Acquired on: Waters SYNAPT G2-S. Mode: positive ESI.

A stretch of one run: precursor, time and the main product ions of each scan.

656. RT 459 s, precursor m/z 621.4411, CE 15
129.1018 100
213.0886 20
240.1322 17
226.1192 15
609.3372 15
609.7051 13
101.0722 12
193.1321 11
546.6205 11
171.0737 10

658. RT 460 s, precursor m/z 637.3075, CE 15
129.1008 100
637.3019 69
120.0787 41
631.3488 32
226.1227 31
626.3080 30
571.6420 24
631.9678 24
631.3043 24
180.0758 21

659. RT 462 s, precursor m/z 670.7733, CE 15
129.1031 100
110.0693 42
548.3112 38
136.0792 33
263.1530 32
592.9558 29
612.8967 28
535.9457 27
636.0826 27
656.8402 27

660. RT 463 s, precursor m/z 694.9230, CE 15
654.3107 100
129.1044 70
129.0999 65
668.0340 52
661.9640 51
226.1177 50
512.9539 47
509.2391 47
688.7169 44
691.6934 44

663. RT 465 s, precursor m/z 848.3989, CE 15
848.3953 100
757.7291 69
129.1035 34
846.5204 28
845.1902 28
844.9278 27
757.0547 27
757.0336 25
810.6348 23
840.4055 19

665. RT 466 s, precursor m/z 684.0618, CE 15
129.1019 100
649.7385 37
658.8404 35
677.7453 31
226.1220 30
652.1387 27
676.5880 26
631.1028 26
653.1763 23
110.0711 22

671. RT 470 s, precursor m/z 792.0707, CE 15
792.0686 100
129.1022 28
774.1404 9
226.1197 8
240.1327 7
789.0643 6
779.3984 6
789.7300 6
773.8846 5
774.6403 5

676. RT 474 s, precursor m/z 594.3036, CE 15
129.1034 100
226.1207 28
139.0877 18
213.0856 17
209.0910 15
585.2468 15
110.0720 14
548.5553 14
308.9745 11
589.2884 10

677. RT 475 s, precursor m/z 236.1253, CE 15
132.9023 100
150.9075 97
132.9066 93
236.1264 84
133.9109 78
150.9144 67
177.9004 51
149.9078 46
139.8899 42
136.0415 36

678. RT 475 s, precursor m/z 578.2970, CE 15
129.1014 100
110.0719 33
120.0800 23
466.0524 20
563.1851 20
197.1280 17
195.0733 17
554.7578 17
575.3293 16
201.1260 16

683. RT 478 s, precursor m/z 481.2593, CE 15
481.2595 100

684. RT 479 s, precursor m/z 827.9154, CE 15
819.6936 100
771.3884 84
813.9590 80
129.1023 77
653.8453 69
800.7403 67
803.2200 67
823.6821 61
827.9263 61
611.3424 59

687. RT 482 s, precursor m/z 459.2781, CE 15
133.0841 100
120.0801 93
110.0718 90
133.0876 82
237.1045 78
129.0974 51
428.1855 47
343.0756 46
456.1915 46
159.1142 45

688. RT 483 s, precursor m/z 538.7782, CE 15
129.1040 100
242.2893 46
481.2665 42
116.0714 42
130.0479 41
165.9974 40
110.0727 36
141.1421 34
508.2821 33
398.2194 31

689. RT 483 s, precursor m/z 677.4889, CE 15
129.1035 100
612.3054 49
646.1482 36
634.3404 32
602.8226 28
527.8970 28
226.1230 27
633.3660 27
560.5491 26
663.3781 26

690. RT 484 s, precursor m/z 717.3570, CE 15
129.1040 100
714.3420 87
714.6029 58
624.5173 55
629.7197 50
110.0704 46
594.8930 44
677.6492 42
675.3334 42
688.3691 37

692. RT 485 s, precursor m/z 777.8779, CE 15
227.0657 100
129.1025 58
316.1121 49
245.0786 42
112.0382 29
768.5386 28
677.7528 25
743.7628 23
769.4135 23
195.1121 22

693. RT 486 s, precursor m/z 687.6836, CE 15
687.6831 100
129.1028 30
240.1347 19
676.4462 13
668.3340 13
155.0811 12
627.9149 9
591.0430 9
672.5699 9
682.3371 8

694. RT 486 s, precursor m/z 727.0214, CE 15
472.1672 100
415.1441 73
129.1041 65
114.0549 48
655.6953 45
621.3401 43
676.0716 41
717.5619 41
657.7311 38
575.2930 38

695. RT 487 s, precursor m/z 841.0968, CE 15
417.2165 100
836.9623 89
792.4138 62
831.5857 57
169.1004 55
129.1024 55
777.0657 54
818.4018 54
797.3919 48
471.7205 47

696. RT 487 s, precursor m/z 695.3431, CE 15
129.1025 100
631.9108 63
412.2380 45
603.3145 42
666.1364 38
110.0738 37
633.3211 37
656.1459 37
656.9260 37
676.9722 37

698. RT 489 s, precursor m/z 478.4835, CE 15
129.1020 100
226.1187 26
120.0811 16
209.0932 13
185.0913 11
244.1281 11
129.0670 10
213.0887 9
240.1302 8
130.0850 8

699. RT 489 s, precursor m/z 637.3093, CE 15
637.3022 100
129.1023 76
637.3160 74
226.1186 42
631.3068 40
631.6440 26
213.0853 20
631.9736 19
626.7843 18
631.6327 14

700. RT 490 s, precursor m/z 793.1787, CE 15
129.1027 100
669.5486 77
774.4026 59
740.9777 59
793.1681 56
708.0190 50
781.4065 49
752.3431 47
697.5131 47
669.3263 46

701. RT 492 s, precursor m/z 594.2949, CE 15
129.1024 100
522.5886 77
466.7265 74
520.6450 66
214.7879 64
110.0704 62
235.1180 55
430.6774 55
582.9780 53
255.1306 53

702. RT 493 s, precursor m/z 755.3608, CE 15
245.0758 100
129.1013 91
387.1481 74
696.9797 69
288.1194 68
227.0641 62
284.1252 56
755.3649 53
167.0454 49
597.3456 49

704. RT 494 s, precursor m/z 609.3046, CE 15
501.6730 100
145.1271 72
197.0914 60
609.3134 56
129.1011 54
136.0756 53
159.1139 53
231.0566 37
547.3086 29
604.3404 29

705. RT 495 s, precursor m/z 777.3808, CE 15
777.3889 100
777.3698 66
761.8760 63
769.0348 59
772.8286 56
747.3441 55
136.0751 50
647.3524 48
738.5765 47
735.3430 45

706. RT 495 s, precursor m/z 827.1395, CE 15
827.1420 100
752.0404 62
809.6938 59
599.8719 52
814.2158 50
815.3937 44
802.7806 43
819.4980 42
653.8488 41
732.3427 39

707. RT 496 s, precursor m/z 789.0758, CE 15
682.7554 100
169.0990 96
781.7368 89
583.6422 86
745.3445 85
733.1122 82
785.9032 82
786.1590 78
699.1836 77
735.7521 77
